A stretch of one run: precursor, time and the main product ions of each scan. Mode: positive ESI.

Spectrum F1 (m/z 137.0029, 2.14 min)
pk 71.0064 72
pk 76.9954 97
pk 77.9880 261
pk 86.0036 352
pk 86.9925 636
pk 95.0090 846
pk 95.9989 999
pk 102.9514 83
pk 104.0130 418
pk 116.0053 90

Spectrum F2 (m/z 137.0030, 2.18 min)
pk 77.9878 198
pk 86.0030 264
pk 86.9923 457
pk 87.0636 79
pk 87.9956 133
pk 95.0091 730
pk 95.9989 999
pk 102.9510 62
pk 104.0128 219
pk 116.0058 293

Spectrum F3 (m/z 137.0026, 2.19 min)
pk 83.0556 69
pk 86.0029 481
pk 86.9916 993
pk 95.0091 999
pk 95.9988 988
pk 97.0027 143
pk 102.9525 62
pk 104.0141 479
pk 116.0071 238
pk 125.0103 77

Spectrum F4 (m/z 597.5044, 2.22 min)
pk 136.9780 62
pk 154.9873 55
pk 206.9959 85
pk 498.5070 63
pk 519.5023 266
pk 519.9841 61
pk 528.4998 999
pk 528.9976 169
pk 529.4941 60
pk 537.4987 112

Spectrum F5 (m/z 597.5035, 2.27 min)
pk 136.9741 105
pk 172.9977 88
pk 247.9315 80
pk 507.5045 113
pk 519.4935 248
pk 528.4952 999
pk 528.9946 227
pk 537.5074 125
pk 545.9548 76
pk 565.9595 105

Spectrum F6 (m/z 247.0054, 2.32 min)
pk 90.9020 177
pk 125.0024 289
pk 143.0142 303
pk 153.8940 381
pk 159.0076 999
pk 168.9195 365
pk 168.9921 332
pk 171.9040 510
pk 186.9293 772
pk 187.0022 515

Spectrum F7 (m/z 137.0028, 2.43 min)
pk 77.9881 316
pk 86.0037 198
pk 86.9928 829
pk 87.9985 79
pk 95.0096 999
pk 95.9829 69
pk 95.9990 547
pk 97.0023 61
pk 104.0140 396
pk 125.0109 115

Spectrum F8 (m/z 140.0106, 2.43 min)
pk 78.9952 841
pk 88.9923 261
pk 96.0063 151
pk 96.9741 200
pk 97.0088 999
pk 99.0037 569
pk 102.0011 296
pk 117.0063 233
pk 117.9979 183
pk 119.0127 328

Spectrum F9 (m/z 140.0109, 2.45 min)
pk 80.9939 174
pk 97.0081 999
pk 99.0034 382
pk 101.9947 119
pk 105.9639 120
pk 108.9737 113
pk 108.9941 127
pk 111.0073 123
pk 117.0155 115
pk 124.9674 258

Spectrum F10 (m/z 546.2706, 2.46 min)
pk 129.0681 45
pk 131.0779 55
pk 147.0750 48
pk 148.0772 277
pk 394.1736 49
pk 412.1750 68
pk 426.1913 68
pk 528.2616 999
pk 529.2624 305
pk 546.2706 80

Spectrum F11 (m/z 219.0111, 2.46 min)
pk 72.9375 46
pk 79.0227 45
pk 97.0092 69
pk 134.9568 66
pk 140.9986 105
pk 143.9816 242
pk 152.9671 65
pk 159.0075 999
pk 178.9478 49
pk 219.0107 59

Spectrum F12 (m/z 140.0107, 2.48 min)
pk 78.9875 331
pk 79.0178 407
pk 82.9595 445
pk 86.9903 361
pk 88.9911 439
pk 97.0071 879
pk 99.0082 999
pk 104.0078 574
pk 104.9874 325
pk 126.9610 359

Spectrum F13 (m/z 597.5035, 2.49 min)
pk 136.9749 132
pk 154.9863 162
pk 395.4862 78
pk 451.5002 99
pk 507.5078 124
pk 519.4871 279
pk 528.4968 999
pk 529.0016 370
pk 545.9847 107
pk 565.9623 136

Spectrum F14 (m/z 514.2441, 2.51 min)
pk 107.0489 455
pk 117.0696 252
pk 135.0676 520
pk 136.0756 540
pk 148.0772 511
pk 157.1022 259
pk 394.1661 320
pk 496.2350 999
pk 498.2518 758
pk 514.2457 336

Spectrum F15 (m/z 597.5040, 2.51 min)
pk 154.9859 66
pk 404.4845 68
pk 451.5023 128
pk 507.4989 106
pk 519.4951 333
pk 528.4987 999
pk 528.9999 150
pk 529.5019 77
pk 537.5031 126
pk 545.9521 88

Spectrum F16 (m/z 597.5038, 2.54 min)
pk 136.9761 163
pk 154.9849 190
pk 498.5003 161
pk 507.5060 144
pk 519.4923 451
pk 519.9907 225
pk 528.4986 999
pk 529.0023 461
pk 537.5046 197
pk 565.9638 100

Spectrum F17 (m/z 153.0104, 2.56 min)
pk 74.9303 178
pk 78.9962 666
pk 88.9648 122
pk 97.0070 999
pk 118.0208 249
pk 124.0100 164
pk 132.0156 157
pk 140.9802 363
pk 141.0191 344
pk 141.9879 411

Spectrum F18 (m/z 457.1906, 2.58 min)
pk 79.0207 999
pk 107.0499 51
pk 129.0690 63
pk 155.0879 71
pk 157.1010 90
pk 167.0870 98
pk 185.0968 127
pk 195.0801 73
pk 213.0938 101
pk 259.1000 103

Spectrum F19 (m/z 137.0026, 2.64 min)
pk 76.9996 79
pk 77.9877 151
pk 86.0027 157
pk 86.9933 813
pk 95.0093 852
pk 95.9990 999
pk 97.0014 67
pk 104.0166 584
pk 107.9917 80
pk 116.0066 207

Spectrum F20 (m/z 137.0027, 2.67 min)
pk 77.9881 372
pk 78.0172 92
pk 86.0015 422
pk 86.9927 973
pk 87.9922 130
pk 95.0103 883
pk 95.9998 999
pk 97.0023 268
pk 104.0156 492
pk 116.0064 228

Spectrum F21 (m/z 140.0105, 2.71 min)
pk 78.9929 633
pk 80.9931 290
pk 86.9942 225
pk 97.0072 999
pk 99.0030 608
pk 101.9977 297
pk 108.9591 261
pk 110.0137 213
pk 125.9708 210
pk 132.9646 271

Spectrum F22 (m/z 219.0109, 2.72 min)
pk 97.0084 183
pk 104.9639 61
pk 110.9856 115
pk 118.0864 61
pk 122.9853 73
pk 140.9966 341
pk 143.9833 479
pk 158.9565 98
pk 159.0086 999
pk 219.0117 179

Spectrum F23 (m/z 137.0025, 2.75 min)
pk 77.9877 328
pk 86.0047 281
pk 86.9926 702
pk 95.0095 999
pk 95.9990 836
pk 99.0063 85
pk 104.0147 387
pk 116.0058 171
pk 116.1076 81
pk 125.0112 94

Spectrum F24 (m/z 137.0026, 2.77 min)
pk 77.9890 236
pk 86.0033 161
pk 86.9924 374
pk 87.9982 87
pk 95.0095 999
pk 95.9986 559
pk 97.0039 97
pk 104.0147 458
pk 116.0067 75
pk 125.0113 84

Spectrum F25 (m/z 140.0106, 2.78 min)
pk 78.9969 209
pk 80.9929 307
pk 89.0021 703
pk 97.0055 999
pk 99.0046 809
pk 103.9903 443
pk 110.0062 476
pk 117.0148 621
pk 122.9670 160
pk 124.9621 249

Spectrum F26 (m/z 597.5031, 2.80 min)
pk 154.9863 227
pk 442.4887 103
pk 451.4948 145
pk 498.4988 141
pk 519.4893 248
pk 519.9922 88
pk 528.4987 999
pk 537.5053 88
pk 545.9576 111
pk 565.9639 94

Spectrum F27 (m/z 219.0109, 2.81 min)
pk 80.9956 44
pk 81.0700 41
pk 97.0091 53
pk 99.0037 69
pk 125.9714 107
pk 140.9946 101
pk 143.9834 298
pk 152.9704 44
pk 159.0088 999
pk 177.0216 42

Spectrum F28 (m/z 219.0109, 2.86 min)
pk 99.0058 54
pk 122.9869 46
pk 132.0735 32
pk 134.9545 55
pk 140.9969 148
pk 143.9822 330
pk 145.9826 35
pk 152.9695 53
pk 159.0066 999
pk 219.0114 94

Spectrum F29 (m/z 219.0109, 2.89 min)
pk 97.0099 64
pk 99.0042 54
pk 125.9695 64
pk 140.9991 236
pk 143.9837 390
pk 158.9525 71
pk 159.0074 999
pk 160.0125 63
pk 200.9987 60
pk 219.0119 129

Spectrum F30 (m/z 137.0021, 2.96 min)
pk 76.9965 163
pk 77.9868 264
pk 86.0026 383
pk 86.9928 681
pk 95.0094 999
pk 95.9980 958
pk 104.0132 256
pk 108.0088 93
pk 116.0075 276
pk 125.0107 117

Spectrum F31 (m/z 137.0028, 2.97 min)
pk 77.9872 320
pk 86.0028 370
pk 86.9937 944
pk 87.9980 171
pk 95.0093 913
pk 95.9997 999
pk 99.0048 135
pk 104.0147 675
pk 116.0064 306
pk 125.0122 195

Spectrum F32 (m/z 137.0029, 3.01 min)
pk 77.9872 287
pk 78.9955 121
pk 86.0041 250
pk 86.9930 763
pk 88.0020 124
pk 95.0098 999
pk 95.9803 119
pk 95.9986 845
pk 104.0151 591
pk 125.0110 112

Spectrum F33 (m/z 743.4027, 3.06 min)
pk 79.0216 790
pk 159.1154 409
pk 173.1326 538
pk 185.1335 508
pk 187.1502 932
pk 245.1548 482
pk 451.3210 797
pk 479.3199 872
pk 497.3299 934
pk 515.3391 999

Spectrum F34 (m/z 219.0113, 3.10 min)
pk 125.9715 74
pk 132.9426 89
pk 140.9766 71
pk 140.9956 156
pk 143.9313 73
pk 143.9830 376
pk 158.9792 101
pk 159.0076 999
pk 160.0117 73
pk 219.0139 134

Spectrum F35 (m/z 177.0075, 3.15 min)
pk 86.0036 179
pk 86.9928 150
pk 95.0093 999
pk 96.0075 262
pk 104.0140 546
pk 105.0140 135
pk 116.0057 207
pk 117.0052 167
pk 118.0008 123
pk 125.0101 135

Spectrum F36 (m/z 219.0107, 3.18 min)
pk 78.9951 84
pk 99.0070 200
pk 118.9975 92
pk 125.9713 85
pk 140.9984 318
pk 143.9851 312
pk 158.9537 88
pk 159.0081 999
pk 159.9932 66
pk 219.0111 130

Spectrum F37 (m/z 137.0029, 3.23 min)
pk 74.0130 55
pk 76.9983 45
pk 77.9859 237
pk 86.0042 241
pk 86.9928 961
pk 95.0094 812
pk 95.9998 999
pk 97.0058 90
pk 104.0148 254
pk 116.0060 79

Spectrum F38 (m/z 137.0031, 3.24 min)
pk 76.9970 224
pk 77.9882 299
pk 86.0033 225
pk 86.9929 828
pk 94.9793 73
pk 95.0097 999
pk 95.9988 817
pk 104.0147 589
pk 116.0057 177
pk 118.9462 84

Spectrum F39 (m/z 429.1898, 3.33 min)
pk 139.0815 62
pk 159.1155 77
pk 181.0260 56
pk 181.0934 65
pk 197.1035 61
pk 234.0958 51
pk 327.1318 186
pk 329.1343 85
pk 345.1337 170
pk 429.1906 999

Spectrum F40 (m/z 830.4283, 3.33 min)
pk 165.0736 170
pk 169.0995 999
pk 170.1031 177
pk 181.1019 468
pk 199.1137 258
pk 209.0962 222
pk 215.1080 361
pk 227.1071 421
pk 245.1186 237
pk 424.2388 186

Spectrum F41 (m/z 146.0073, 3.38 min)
pk 72.9373 541
pk 77.9885 625
pk 85.9660 482
pk 86.0027 228
pk 86.9924 344
pk 87.9097 218
pk 87.9972 223
pk 95.0111 681
pk 95.9975 770
pk 104.0168 999

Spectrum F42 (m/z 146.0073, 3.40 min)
pk 86.0046 481
pk 86.9901 379
pk 95.0099 999
pk 95.9987 535
pk 99.1100 151
pk 104.0074 371
pk 107.9917 170
pk 109.9893 326
pk 116.0056 440
pk 116.9082 146

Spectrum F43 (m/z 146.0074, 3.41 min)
pk 86.0008 212
pk 86.9790 131
pk 86.9929 296
pk 95.0098 999
pk 95.9991 460
pk 102.9540 100
pk 104.0114 297
pk 116.0119 121
pk 116.9089 224
pk 135.9207 92

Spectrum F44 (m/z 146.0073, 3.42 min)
pk 77.9896 177
pk 86.0003 487
pk 86.9931 462
pk 95.0098 999
pk 95.9992 519
pk 104.0164 589
pk 116.0062 221
pk 117.9687 213
pk 125.0117 179
pk 134.9222 270

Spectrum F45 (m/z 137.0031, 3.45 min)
pk 76.9992 47
pk 77.9896 269
pk 86.0024 271
pk 86.9929 999
pk 87.9911 61
pk 95.0107 776
pk 95.9984 797
pk 104.0151 852
pk 105.0060 66
pk 116.0040 170

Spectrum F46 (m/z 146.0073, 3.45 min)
pk 77.9868 161
pk 86.9949 361
pk 87.0903 112
pk 87.9963 116
pk 95.0104 999
pk 95.9997 157
pk 99.0083 122
pk 104.0140 367
pk 108.9654 125
pk 125.0132 204

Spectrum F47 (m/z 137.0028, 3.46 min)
pk 77.9897 124
pk 86.0035 414
pk 86.9933 999
pk 91.9884 78
pk 95.0091 794
pk 95.9991 644
pk 97.0052 105
pk 104.0145 604
pk 105.0069 91
pk 116.0051 104

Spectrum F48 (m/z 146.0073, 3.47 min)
pk 77.9859 103
pk 86.0041 373
pk 86.9916 175
pk 89.9804 101
pk 95.0102 999
pk 101.9428 94
pk 104.0130 609
pk 116.0049 169
pk 116.9772 91
pk 134.9224 131

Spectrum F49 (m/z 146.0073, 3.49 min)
pk 72.9379 159
pk 77.9862 270
pk 86.0058 458
pk 86.9948 385
pk 95.0100 930
pk 96.0004 999
pk 104.0141 517
pk 116.0008 318
pk 134.9035 220
pk 135.9209 160

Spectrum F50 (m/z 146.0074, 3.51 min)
pk 71.0068 104
pk 72.9371 183
pk 86.0208 139
pk 86.9925 350
pk 90.0517 126
pk 95.0099 999
pk 95.9998 208
pk 100.9398 117
pk 104.0159 579
pk 116.0039 222

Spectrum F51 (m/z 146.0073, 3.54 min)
pk 86.0030 290
pk 86.9908 322
pk 90.0015 87
pk 94.9502 86
pk 95.0111 999
pk 95.9993 538
pk 104.0141 519
pk 108.9590 101
pk 116.0038 121
pk 134.9204 87

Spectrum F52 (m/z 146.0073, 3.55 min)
pk 70.9577 295
pk 85.0234 195
pk 86.0029 621
pk 86.9943 789
pk 93.0270 139
pk 95.0086 999
pk 95.9982 659
pk 104.0136 865
pk 116.0097 272
pk 134.9220 487

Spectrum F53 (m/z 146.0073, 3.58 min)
pk 77.9904 566
pk 86.0032 618
pk 86.9916 516
pk 87.9963 169
pk 95.0090 978
pk 95.9984 431
pk 97.0038 139
pk 99.0057 276
pk 104.0135 999
pk 134.9192 181

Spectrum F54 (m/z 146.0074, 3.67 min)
pk 72.9383 158
pk 86.0055 999
pk 86.9923 718
pk 88.9559 159
pk 95.0075 374
pk 95.9984 443
pk 104.0125 559
pk 113.0191 135
pk 116.0053 678
pk 125.0143 171

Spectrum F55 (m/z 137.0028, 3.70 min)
pk 74.0049 58
pk 77.9682 70
pk 77.9894 161
pk 86.0032 312
pk 86.9924 999
pk 87.9965 87
pk 95.0093 704
pk 95.9986 381
pk 97.0056 218
pk 125.0125 115

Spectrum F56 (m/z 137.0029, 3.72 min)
pk 78.9542 112
pk 85.9673 162
pk 85.9979 203
pk 86.9933 999
pk 87.9931 238
pk 95.0088 969
pk 95.9978 902
pk 104.0144 555
pk 107.0007 297
pk 118.9923 142

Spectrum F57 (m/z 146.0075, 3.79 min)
pk 72.9465 146
pk 77.9858 326
pk 86.0067 397
pk 86.9934 775
pk 87.9894 158
pk 95.0097 999
pk 95.9863 143
pk 104.0138 644
pk 125.0106 173
pk 133.9127 168

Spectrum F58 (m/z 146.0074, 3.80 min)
pk 76.9866 244
pk 78.9934 259
pk 86.0032 481
pk 86.0850 218
pk 86.9751 275
pk 86.9940 365
pk 95.0087 999
pk 95.9991 251
pk 104.0185 483
pk 116.0041 714

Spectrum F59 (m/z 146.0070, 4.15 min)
pk 79.0206 278
pk 86.9924 690
pk 87.9289 589
pk 95.0122 584
pk 95.9998 531
pk 104.0141 999
pk 118.0063 851
pk 125.0106 793
pk 132.9273 386
pk 134.9168 336

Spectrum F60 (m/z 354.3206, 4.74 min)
pk 79.0214 999
pk 81.0045 257
pk 91.0577 220
pk 95.0159 411
pk 96.0153 252
pk 97.0488 269
pk 116.0631 237
pk 117.0750 383
pk 127.0955 296
pk 295.2830 212

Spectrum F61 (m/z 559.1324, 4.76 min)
pk 74.0444 13
pk 128.9568 13
pk 226.0460 19
pk 229.0447 24
pk 238.1424 12
pk 288.0178 24
pk 299.0671 13
pk 302.0598 19
pk 455.9508 14
pk 559.1342 999

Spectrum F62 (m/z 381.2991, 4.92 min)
pk 74.0983 153
pk 95.0806 113
pk 113.0148 95
pk 115.9679 202
pk 154.9674 108
pk 189.0062 140
pk 263.1126 173
pk 339.1165 93
pk 359.3343 204
pk 381.3013 999

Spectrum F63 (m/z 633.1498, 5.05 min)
pk 225.0596 8
pk 227.0410 23
pk 299.0605 10
pk 300.0716 10
pk 301.0554 12
pk 302.0657 9
pk 357.0725 14
pk 359.0652 8
pk 375.0966 9
pk 633.1538 999

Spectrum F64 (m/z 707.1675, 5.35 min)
pk 223.0658 6
pk 225.0465 11
pk 226.0390 8
pk 227.0377 6
pk 301.0549 5
pk 357.0754 6
pk 359.0673 11
pk 373.1034 7
pk 433.0868 9
pk 707.1736 999

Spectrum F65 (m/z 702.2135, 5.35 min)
pk 91.0569 360
pk 167.0569 227
pk 223.0653 538
pk 225.0442 933
pk 285.0108 622
pk 299.0634 985
pk 355.0713 999
pk 359.0298 400
pk 371.1039 635
pk 429.0918 425

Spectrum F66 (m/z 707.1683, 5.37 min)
pk 299.0657 26
pk 356.0725 18
pk 360.0246 26
pk 363.0123 17
pk 371.1833 16
pk 376.1023 20
pk 381.3025 19
pk 443.0453 19
pk 680.6556 21
pk 707.1736 999

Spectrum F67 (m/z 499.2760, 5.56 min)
pk 113.0621 43
pk 138.9956 64
pk 184.8944 101
pk 284.8117 65
pk 308.9753 36
pk 348.7968 38
pk 455.3250 42
pk 478.0710 35
pk 496.0635 37
pk 499.2785 999

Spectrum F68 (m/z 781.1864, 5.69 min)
pk 169.0513 17
pk 223.0623 15
pk 224.0591 14
pk 287.0072 13
pk 299.0736 22
pk 301.0599 33
pk 357.0686 23
pk 362.0273 15
pk 373.1010 24
pk 781.1912 999

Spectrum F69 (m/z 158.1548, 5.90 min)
pk 73.0280 167
pk 79.0179 270
pk 80.0210 127
pk 81.0163 359
pk 117.0721 125
pk 118.9656 121
pk 133.9748 141
pk 155.0697 54
pk 158.1550 999

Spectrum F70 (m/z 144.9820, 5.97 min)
pk 80.9373 27
pk 98.9469 128
pk 121.9434 31
pk 121.9671 999
pk 122.9687 34
pk 123.9642 31
pk 128.9596 27
pk 131.9614 218

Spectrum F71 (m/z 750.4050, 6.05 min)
pk 331.1488 32
pk 387.2067 30
pk 487.1846 28
pk 693.3543 117
pk 694.3541 62
pk 695.3564 51
pk 709.3845 999
pk 710.3892 308
pk 711.3846 307
pk 712.3907 53

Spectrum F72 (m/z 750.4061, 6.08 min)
pk 331.1482 33
pk 333.0680 25
pk 487.1869 34
pk 693.3496 136
pk 694.3599 70
pk 695.3510 50
pk 709.3848 999
pk 710.3876 306
pk 711.3824 275
pk 712.3883 28

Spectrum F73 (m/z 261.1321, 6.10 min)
pk 93.0713 70
pk 105.0705 112
pk 110.9566 63
pk 121.0649 80
pk 161.0986 85
pk 170.9931 127
pk 189.0118 197
pk 228.8921 103
pk 247.9013 79
pk 261.1322 999

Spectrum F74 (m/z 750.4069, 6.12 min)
pk 333.0681 45
pk 471.1483 34
pk 693.3533 120
pk 694.3633 43
pk 695.3611 48
pk 696.3564 25
pk 709.3822 999
pk 710.3920 360
pk 711.3825 297
pk 712.3918 32

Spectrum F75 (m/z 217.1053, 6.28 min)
pk 80.9477 285
pk 112.9175 111
pk 116.9683 52
pk 130.9220 204
pk 131.0582 81
pk 132.0709 148
pk 144.0152 83
pk 171.9504 73
pk 185.0951 92
pk 217.1048 999

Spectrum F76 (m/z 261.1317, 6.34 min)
pk 92.9492 84
pk 129.0699 68
pk 131.0546 62
pk 133.0630 57
pk 161.1004 90
pk 170.9966 150
pk 173.9601 59
pk 189.0934 59
pk 210.8840 59
pk 261.1301 999

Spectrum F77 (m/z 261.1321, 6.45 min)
pk 74.9362 80
pk 105.0360 83
pk 105.0709 70
pk 133.0663 125
pk 144.0596 76
pk 157.0527 66
pk 173.1002 72
pk 192.8808 69
pk 210.8903 76
pk 261.1324 999

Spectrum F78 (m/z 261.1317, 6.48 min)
pk 83.0463 56
pk 92.9464 50
pk 108.9082 61
pk 123.0440 78
pk 153.0637 42
pk 155.0538 51
pk 194.0103 66
pk 228.8917 74
pk 238.0066 49
pk 261.1317 999

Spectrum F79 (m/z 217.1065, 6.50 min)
pk 80.9473 88
pk 99.8574 116
pk 118.9674 103
pk 135.9300 186
pk 148.9751 112
pk 159.0680 121
pk 185.9473 87
pk 201.0245 119
pk 202.1252 107
pk 217.1070 999

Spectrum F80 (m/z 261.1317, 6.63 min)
pk 92.9473 46
pk 106.8971 42
pk 107.0526 48
pk 133.0666 45
pk 147.0795 43
pk 164.1112 47
pk 170.9981 143
pk 192.9944 60
pk 194.0108 51
pk 261.1315 999

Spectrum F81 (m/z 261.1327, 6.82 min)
pk 91.0559 122
pk 105.0701 62
pk 115.9676 72
pk 120.9279 44
pk 130.0811 60
pk 170.9963 131
pk 194.0133 66
pk 233.9018 50
pk 248.0033 49
pk 261.1303 999

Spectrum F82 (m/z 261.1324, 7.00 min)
pk 79.0206 27
pk 105.0697 94
pk 115.9636 68
pk 123.0419 32
pk 133.0653 59
pk 133.9766 29
pk 149.0612 45
pk 194.0116 112
pk 200.0665 30
pk 261.1331 999

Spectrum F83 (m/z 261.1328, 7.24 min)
pk 92.9458 92
pk 121.0652 53
pk 129.0611 70
pk 130.0828 51
pk 133.9750 80
pk 176.0006 70
pk 189.0043 62
pk 189.0938 106
pk 220.1774 88
pk 261.1334 999

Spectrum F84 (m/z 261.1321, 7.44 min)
pk 122.0634 65
pk 123.0384 67
pk 129.0731 59
pk 130.0829 59
pk 136.0605 64
pk 136.0932 72
pk 149.0584 56
pk 161.0905 53
pk 170.9960 148
pk 261.1309 999

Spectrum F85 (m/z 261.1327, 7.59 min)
pk 110.0120 44
pk 116.9692 33
pk 128.0616 60
pk 133.0654 39
pk 149.0615 104
pk 152.9541 35
pk 161.0979 39
pk 164.1059 46
pk 172.9887 33
pk 261.1304 999

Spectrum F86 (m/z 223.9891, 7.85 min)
pk 96.9376 446
pk 114.9483 330
pk 124.9359 378
pk 132.9588 999
pk 133.9612 283
pk 137.9637 365
pk 154.9476 572
pk 155.9771 811
pk 156.9656 392
pk 156.9841 345

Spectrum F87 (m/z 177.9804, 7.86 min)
pk 79.0208 276
pk 90.9452 463
pk 91.0538 999
pk 101.9498 183
pk 107.9607 237
pk 119.0493 225
pk 122.9131 177
pk 133.9623 204
pk 134.9569 667
pk 152.9663 416

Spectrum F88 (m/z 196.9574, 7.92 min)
pk 79.0198 158
pk 90.9497 181
pk 104.9632 149
pk 125.0001 122
pk 133.9177 127
pk 134.9561 999
pk 150.9538 179
pk 152.9681 380
pk 155.9836 125
pk 165.0079 173

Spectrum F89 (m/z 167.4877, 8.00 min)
pk 72.9368 203
pk 90.9463 256
pk 97.0064 153
pk 100.0036 192
pk 119.9312 136
pk 134.9203 456
pk 134.9568 999
pk 150.9526 267
pk 152.9688 488
pk 155.9582 127

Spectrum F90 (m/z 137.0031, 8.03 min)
pk 77.9868 181
pk 86.0035 178
pk 86.9926 417
pk 87.9867 61
pk 87.9977 62
pk 95.0102 999
pk 95.9992 796
pk 104.0148 349
pk 108.0109 68
pk 116.0069 353

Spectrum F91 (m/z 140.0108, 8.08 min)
pk 79.0001 271
pk 97.0081 999
pk 97.9940 95
pk 99.0033 347
pk 104.9579 114
pk 106.9467 102
pk 117.0166 113
pk 124.9642 166
pk 125.9719 259
pk 129.9665 96

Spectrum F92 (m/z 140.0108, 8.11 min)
pk 78.9951 309
pk 80.9976 310
pk 88.9917 852
pk 96.0023 441
pk 97.0082 999
pk 99.0039 964
pk 117.0129 885
pk 122.9876 449
pk 124.9645 743
pk 125.0050 540

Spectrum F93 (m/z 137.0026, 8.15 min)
pk 76.9978 93
pk 77.9869 200
pk 86.0013 199
pk 86.9935 999
pk 95.0091 860
pk 95.9985 775
pk 104.0166 450
pk 104.9981 88
pk 116.0057 278
pk 118.9491 106

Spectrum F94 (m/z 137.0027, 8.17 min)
pk 77.9891 279
pk 86.0001 138
pk 86.9925 941
pk 89.8594 48
pk 95.0096 999
pk 95.9992 936
pk 104.0147 581
pk 104.0380 59
pk 116.0063 147
pk 118.9463 60

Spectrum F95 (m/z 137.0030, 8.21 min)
pk 76.9969 111
pk 77.9893 290
pk 86.0032 150
pk 86.9944 584
pk 95.0090 728
pk 95.9994 999
pk 96.9995 123
pk 104.0160 363
pk 104.1248 92
pk 116.0067 115

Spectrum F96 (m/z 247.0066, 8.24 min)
pk 125.0013 396
pk 140.9970 131
pk 143.0123 449
pk 143.9841 254
pk 159.0081 999
pk 168.9189 172
pk 168.9923 315
pk 171.9063 200
pk 186.9287 442
pk 187.0035 619

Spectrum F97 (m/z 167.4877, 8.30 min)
pk 79.0203 381
pk 90.9475 527
pk 97.0058 738
pk 100.0028 625
pk 101.9978 999
pk 109.0073 376
pk 134.9201 658
pk 152.9334 409
pk 152.9669 769
pk 157.0127 362

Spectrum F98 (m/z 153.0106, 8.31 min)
pk 78.9970 694
pk 90.9473 450
pk 90.9789 340
pk 97.0079 999
pk 104.9921 364
pk 108.9579 313
pk 110.0191 452
pk 123.0110 342
pk 139.0009 246
pk 141.9877 288

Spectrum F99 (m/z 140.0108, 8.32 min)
pk 76.9639 312
pk 78.9935 581
pk 80.9936 659
pk 88.9955 450
pk 97.0073 999
pk 99.0037 506
pk 100.0040 282
pk 116.9661 510
pk 122.0175 320
pk 124.9661 213

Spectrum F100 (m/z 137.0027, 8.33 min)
pk 77.9881 397
pk 86.0038 571
pk 86.9921 615
pk 87.9865 165
pk 94.9801 157
pk 95.0093 946
pk 95.9994 999
pk 104.0160 252
pk 108.0124 126
pk 116.0073 221

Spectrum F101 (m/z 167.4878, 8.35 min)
pk 84.9592 541
pk 90.9468 773
pk 97.0075 999
pk 100.0033 754
pk 101.9996 891
pk 108.0177 557
pk 123.9912 507
pk 134.9209 972
pk 134.9573 979
pk 152.9682 617

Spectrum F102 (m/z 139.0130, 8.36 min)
pk 78.9966 332
pk 79.0215 94
pk 86.9939 166
pk 88.9907 210
pk 95.0094 105
pk 97.0081 999
pk 108.9923 102
pk 115.0199 80
pk 123.9801 123
pk 125.0087 127

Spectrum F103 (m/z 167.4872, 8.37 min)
pk 72.9359 347
pk 79.0216 417
pk 97.0073 734
pk 100.0018 999
pk 101.9973 877
pk 108.0186 677
pk 111.0054 603
pk 134.9217 406
pk 134.9586 653
pk 152.9672 616

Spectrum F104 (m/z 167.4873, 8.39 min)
pk 78.0129 425
pk 79.0213 526
pk 97.0080 941
pk 100.0029 813
pk 101.9982 753
pk 108.0154 844
pk 109.0056 295
pk 123.0057 357
pk 134.9550 999
pk 152.9676 379

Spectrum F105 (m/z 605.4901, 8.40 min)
pk 152.9475 499
pk 155.9354 261
pk 170.9577 999
pk 247.9339 119
pk 536.4836 137
pk 545.4907 968
pk 545.9911 413
pk 546.4912 237
pk 566.4930 116
pk 575.4969 207

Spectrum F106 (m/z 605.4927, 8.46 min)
pk 152.9482 507
pk 155.9350 233
pk 170.9583 999
pk 182.9774 70
pk 188.9696 160
pk 545.4898 739
pk 545.9912 140
pk 546.4929 83
pk 565.9614 78
pk 575.4944 168

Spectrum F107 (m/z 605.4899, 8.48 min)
pk 137.9241 171
pk 152.9480 602
pk 155.9338 202
pk 170.9585 999
pk 188.9695 154
pk 247.9296 105
pk 545.4900 846
pk 545.9932 282
pk 566.4879 112
pk 575.4919 239

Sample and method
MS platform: Maxis II HD Bruker q-TOF
Preparation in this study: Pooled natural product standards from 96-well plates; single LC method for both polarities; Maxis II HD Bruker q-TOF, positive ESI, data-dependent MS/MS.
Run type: standard
Data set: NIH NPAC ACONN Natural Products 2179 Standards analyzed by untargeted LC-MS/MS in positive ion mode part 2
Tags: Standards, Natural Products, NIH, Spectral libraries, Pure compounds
